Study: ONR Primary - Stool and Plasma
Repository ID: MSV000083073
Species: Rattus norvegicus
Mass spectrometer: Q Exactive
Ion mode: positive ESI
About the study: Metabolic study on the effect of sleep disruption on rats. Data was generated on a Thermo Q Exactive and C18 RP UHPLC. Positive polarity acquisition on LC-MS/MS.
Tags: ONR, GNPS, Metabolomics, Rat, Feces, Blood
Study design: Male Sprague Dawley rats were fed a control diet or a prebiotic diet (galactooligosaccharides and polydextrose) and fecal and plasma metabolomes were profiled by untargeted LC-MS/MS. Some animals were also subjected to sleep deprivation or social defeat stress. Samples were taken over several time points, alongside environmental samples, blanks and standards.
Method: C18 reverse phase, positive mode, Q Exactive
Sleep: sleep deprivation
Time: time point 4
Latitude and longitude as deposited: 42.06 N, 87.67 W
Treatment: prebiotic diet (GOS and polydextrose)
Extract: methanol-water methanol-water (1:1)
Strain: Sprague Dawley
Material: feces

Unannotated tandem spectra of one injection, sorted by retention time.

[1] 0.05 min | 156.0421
Big peaks (50-100%) | 72.938,113.964,131.974,156.042
Mid-size peaks (10-50%) | 74.097,90.948,115.964,130.063
Small peaks (0-10%) | 73.938,90.106,108.958,114.966,132.976

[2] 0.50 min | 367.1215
Big peaks (50-100%) | 367.121
Mid-size peaks (10-50%) | 84.081,86.098,120.045
Small peaks (0-10%) | 70.066,144.103,303.841

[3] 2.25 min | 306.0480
Big peaks (50-100%) | 306.047
Mid-size peaks (10-50%) | 258.045,291.025
Small peaks (0-10%) | 57.028,83.945,129.102,150.055,159.081,178.951,263.040

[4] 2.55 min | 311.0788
Big peaks (50-100%) | 311.079
Small peaks (0-10%) | 80.115,147.089,147.894,156.996,273.945,293.194

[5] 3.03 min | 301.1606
Big peaks (50-100%) | 301.158
Mid-size peaks (10-50%) | 84.081,207.100
Small peaks (0-10%) | 108.031,143.086,161.096,228.023,256.210,273.159,283.171,283.204

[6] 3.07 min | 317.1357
Big peaks (50-100%) | 317.136
Mid-size peaks (10-50%) | 299.200
Small peaks (0-10%) | 61.926,86.097,93.070,95.086,105.070,139.922,202.119,253.196,255.033,272.733,300.064

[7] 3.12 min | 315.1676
Big peaks (50-100%) | 315.166
Mid-size peaks (10-50%) | 105.070,131.086,157.102,297.186,297.222
Small peaks (0-10%) | 81.071,84.082,95.086,107.086,113.081,119.086,133.102,135.117,138.092,145.101,159.117,186.008,202.121,251.181

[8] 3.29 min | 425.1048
Big peaks (50-100%) | 254.070,361.144
Mid-size peaks (10-50%) | 236.059,272.080,343.134,379.155
Small peaks (0-10%) | 102.969,187.047,200.060,255.073,362.149

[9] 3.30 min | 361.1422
Big peaks (50-100%) | 205.072,254.070
Mid-size peaks (10-50%) | 90.102,236.061

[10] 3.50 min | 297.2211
Big peaks (50-100%) | 85.065,297.220
Mid-size peaks (10-50%) | 81.071,93.070,95.086,145.101,159.117,171.117,173.132,185.133,197.133,215.144,223.148,239.181,241.158,279.211
Small peaks (0-10%) | 71.050,105.071,107.086,109.102,113.060,119.086,121.101,131.086,157.102,169.101,183.117,189.128,209.134,211.148,227.180,229.159,237.163,251.179,253.194,255.211

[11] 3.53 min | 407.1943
Big peaks (50-100%) | 407.194
Small peaks (0-10%) | 321.371

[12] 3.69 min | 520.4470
Big peaks (50-100%) | 72.082,520.448
Mid-size peaks (10-50%) | 414.338,432.347,503.419
Small peaks (0-10%) | 110.910,212.882,346.140,396.327,433.353,449.374,504.425

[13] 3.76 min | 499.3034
Big peaks (50-100%) | 499.306
Mid-size peaks (10-50%) | 126.022
Small peaks (0-10%) | 50.952,54.080,232.928,336.723,458.092

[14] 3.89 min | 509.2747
Big peaks (50-100%) | 180.102
Mid-size peaks (10-50%) | 144.081,168.102
Small peaks (0-10%) | 108.081,126.091,181.106,217.097,293.186,305.187

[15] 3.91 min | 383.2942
Big peaks (50-100%) | 171.117,383.298
Mid-size peaks (10-50%) | 81.071,83.086,85.065,93.070,95.086,105.070,107.086,109.102,113.096,119.086,121.101,131.086,133.101,135.117,143.085,145.101,157.101,159.117,169.101,173.133,183.117,185.132,187.148,197.132,199.148,209.132,211.148,213.164,239.178,251.180,252.184,277.179,347.273,365.286

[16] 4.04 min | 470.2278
Big peaks (50-100%) | 345.144
Mid-size peaks (10-50%) | 346.149
Small peaks (0-10%) | 50.896,95.086,147.118,157.100,169.101,180.102,204.067,228.183,295.219,298.023

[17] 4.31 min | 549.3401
Big peaks (50-100%) | 300.183
Mid-size peaks (10-50%) | 299.175,301.186,549.341
Small peaks (0-10%) | 160.059,227.154,299.208,424.259,425.267

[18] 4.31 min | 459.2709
Big peaks (50-100%) | 459.266
Mid-size peaks (10-50%) | 81.070,107.086,121.101,329.172
Small peaks (0-10%) | 72.998,85.115,95.086,109.101,133.102,157.845,209.134,302.370

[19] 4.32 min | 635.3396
Big peaks (50-100%) | 331.163
Mid-size peaks (10-50%) | 140.068,148.073,202.084,206.079,327.167
Small peaks (0-10%) | 65.959,68.926,204.063,265.301,332.167,412.050

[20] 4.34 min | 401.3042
Big peaks (50-100%) | 383.296,401.309
Mid-size peaks (10-50%) | 69.071,81.071,83.086,93.070,95.086,105.070,107.086,109.102,111.081,113.096,119.086,121.101,129.091,131.086,133.102,135.116,145.101,147.117,157.101,159.117,161.133,171.117,173.132,185.133,187.148,197.132,199.149,211.149,213.164,225.164,253.194,365.247,365.286,383.256

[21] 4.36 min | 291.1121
Big peaks (50-100%) | 289.097,291.113

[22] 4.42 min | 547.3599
Big peaks (50-100%) | 547.366
Small peaks (0-10%) | 91.109,177.026,286.778

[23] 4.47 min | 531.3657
Big peaks (50-100%) | 531.372
Mid-size peaks (10-50%) | 363.250
Small peaks (0-10%) | 64.988,124.930,171.090,345.241,346.667,410.217

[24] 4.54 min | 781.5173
Big peaks (50-100%) | 373.235,431.277
Mid-size peaks (10-50%) | 355.263,374.238,432.281
Small peaks (0-10%) | 135.117,145.102,147.117,159.117,161.133,337.252,373.272

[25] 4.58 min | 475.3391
Big peaks (50-100%) | 475.345
Mid-size peaks (10-50%) | 95.086,121.102,159.117
Small peaks (0-10%) | 69.071,86.097,93.071,107.086,109.101,119.086,147.117,149.096,161.133,380.235,395.852

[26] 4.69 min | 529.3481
Big peaks (50-100%) | 191.104,361.236
Mid-size peaks (10-50%) | 96.881,145.911,157.065,219.253

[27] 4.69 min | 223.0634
Big peaks (50-100%) | 223.064
Mid-size peaks (10-50%) | 56.966,81.071,91.058,93.070,95.086,107.086,109.102,121.101,163.039,163.148,181.101,187.148,207.032
Small peaks (0-10%) | 67.055,79.055,119.049,161.870,162.091,163.112,184.835,205.157,206.115

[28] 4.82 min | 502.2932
Big peaks (50-100%) | 502.295
Small peaks (0-10%) | 109.102,319.801,346.944,461.219

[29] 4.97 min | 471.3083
Big peaks (50-100%) | 471.305
Mid-size peaks (10-50%) | 453.299
Small peaks (0-10%) | 57.935,69.070,81.071,93.070,95.086,107.086,109.101,119.086,121.101,142.955,149.132,159.195,266.161,267.914,287.992,391.116,392.673,409.107,431.279,434.716

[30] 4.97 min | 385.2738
Big peaks (50-100%) | 159.117,367.264,385.278
Mid-size peaks (10-50%) | 81.070,93.070,95.086,99.045,105.070,107.086,109.102,121.101,131.086,133.101,135.117,143.085,145.101,147.117,149.097,157.101,161.133,163.112,171.117,173.133,177.128,185.133,187.149,197.133,199.149,203.143,211.148,221.154,229.159,331.242,349.252,367.226
Small peaks (0-10%) | 245.155

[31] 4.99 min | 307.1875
Big peaks (50-100%) | 307.188
Mid-size peaks (10-50%) | 290.212
Small peaks (0-10%) | 50.984,56.966,61.937,73.991,95.086,101.923,243.161,258.158

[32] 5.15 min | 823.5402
Big peaks (50-100%) | 431.247,449.258
Mid-size peaks (10-50%) | 450.262
Small peaks (0-10%) | 56.044,66.921,81.011,81.071,91.907,191.169,401.771,413.238,432.251,472.274

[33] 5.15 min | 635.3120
Big peaks (50-100%) | 349.143
Mid-size peaks (10-50%) | 224.060,331.133,350.146,367.154,510.227
Small peaks (0-10%) | 180.102,206.049,242.070,254.069,332.139,343.141,361.144,368.159,372.160,385.145,456.216,511.230

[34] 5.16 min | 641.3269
Big peaks (50-100%) | 224.066,337.150
Mid-size peaks (10-50%) | 212.066,315.168
Small peaks (0-10%) | 225.069,338.153,349.149,355.160,641.332

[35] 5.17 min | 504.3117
Big peaks (50-100%) | 504.309
Mid-size peaks (10-50%) | 180.102
Small peaks (0-10%) | 95.086,102.022,130.839,131.118,248.097,259.039,349.146,469.382

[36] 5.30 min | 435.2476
Big peaks (50-100%) | 435.248
Mid-size peaks (10-50%) | 81.070
Small peaks (0-10%) | 61.981,95.086,97.102,275.028

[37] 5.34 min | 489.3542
Big peaks (50-100%) | 489.361
Mid-size peaks (10-50%) | 431.245
Small peaks (0-10%) | 86.097,119.086,132.102,132.936

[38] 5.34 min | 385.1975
Big peaks (50-100%) | 385.197
Mid-size peaks (10-50%) | 107.086,109.102,133.101,145.102,147.117,159.117,161.133,171.117,367.262
Small peaks (0-10%) | 95.086,101.061,119.086,130.026,135.117,137.096,137.928,149.132,171.857,177.198,183.116,189.127,199.939,227.143,245.154,328.088

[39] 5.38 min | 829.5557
Big peaks (50-100%) | 437.265
Mid-size peaks (10-50%) | 436.253,438.269
Small peaks (0-10%) | 51.043,56.011,75.967,142.877,151.171,169.003,214.264,435.253,498.978

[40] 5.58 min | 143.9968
Big peaks (50-100%) | 79.019,84.960,122.019
Mid-size peaks (10-50%) | 56.966,88.024,102.971,121.966
Small peaks (0-10%) | 60.958,62.930,63.040,70.013,81.015,97.008,97.029,103.956,117.070,120.024,120.965,120.981,128.062,134.012,140.030,140.174
